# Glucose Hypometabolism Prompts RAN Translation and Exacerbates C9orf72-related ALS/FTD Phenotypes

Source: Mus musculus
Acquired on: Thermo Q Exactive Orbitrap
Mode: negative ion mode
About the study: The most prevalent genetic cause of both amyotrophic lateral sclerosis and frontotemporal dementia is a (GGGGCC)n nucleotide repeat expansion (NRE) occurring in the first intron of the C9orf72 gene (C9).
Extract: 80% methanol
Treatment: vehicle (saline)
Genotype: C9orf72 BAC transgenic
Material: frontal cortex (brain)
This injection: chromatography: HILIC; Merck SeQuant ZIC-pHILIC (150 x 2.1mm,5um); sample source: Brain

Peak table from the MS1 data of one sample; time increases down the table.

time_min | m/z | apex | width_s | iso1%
12.36 | 153.055 | 2.3e4 | 27 | -
12.36 | 336.898 | 2.0e4 | 6 | -
12.36 | 232.924 | 2.0e4 | 8 | -
12.36 | 171.041 | 1.9e4 | 12 | -
12.36 | 116.972 | 1.9e4 | 16 | -
12.36 | 364.052 | 1.6e4 | 6 | -
12.36 | 364.984 | 1.5e4 | 6 | -
12.36 | 468.958 | 1.5e4 | 10 | -
12.38 | 608.079 | 7.7e4 | 13 | -
12.38 | 159.030 | 5.9e4 | 28 | -
12.38 | 294.000 | 5.2e4 | 5 | -
12.38 | 141.030 | 5.0e4 | 325 | -
12.38 | 202.035 | 4.6e4 | 10 | -
12.38 | 149.024 | 3.6e4 | 113 | -
12.38 | 166.014 | 2.8e4 | 23 | -
12.38 | 127.897 | 2.6e4 | 122 | -
12.38 | 466.998 | 2.4e4 | 5 | -
12.38 | 174.954 | 2.0e4 | 8 | -
12.38 | 185.045 | 1.8e4 | 56 | -
12.38 | 140.071 | 1.5e4 | 15 | -
12.38 | 155.008 | 1.3e4 | 9 | -
12.40 | 252.924 | 1.4e5 | 6 | -
12.40 | 157.050 | 8.4e4 | 135 | -
12.40 | 98.967 | 7.7e4 | 32 | -
12.40 | 386.955 | 7.1e4 | 5 | -
12.40 | 174.103 | 5.2e4 | 10 | -
12.40 | 253.050 | 4.3e4 | 14 | -
12.40 | 421.039 | 3.8e4 | 8 | -
12.40 | 132.982 | 3.2e4 | 25 | -
12.40 | 227.202 | 2.3e4 | 181 | -
12.40 | 119.000 | 2.1e4 | 42 | -
12.40 | 89.002 | 1.9e4 | 21 | -
12.40 | 118.041 | 1.8e4 | 9 | -
12.42 | 485.101 | 8.6e4 | 14 | -
12.42 | 437.033 | 2.1e4 | 10 | -
12.42 | 127.997 | 1.5e4 | 9 | -
12.42 | 119.040 | 1.5e4 | 6 | -
12.44 | 307.007 | 1.9e5 | 12 | -
12.44 | 369.994 | 1.2e5 | 10 | -
12.44 | 96.944 | 8.1e4 | 14 | -
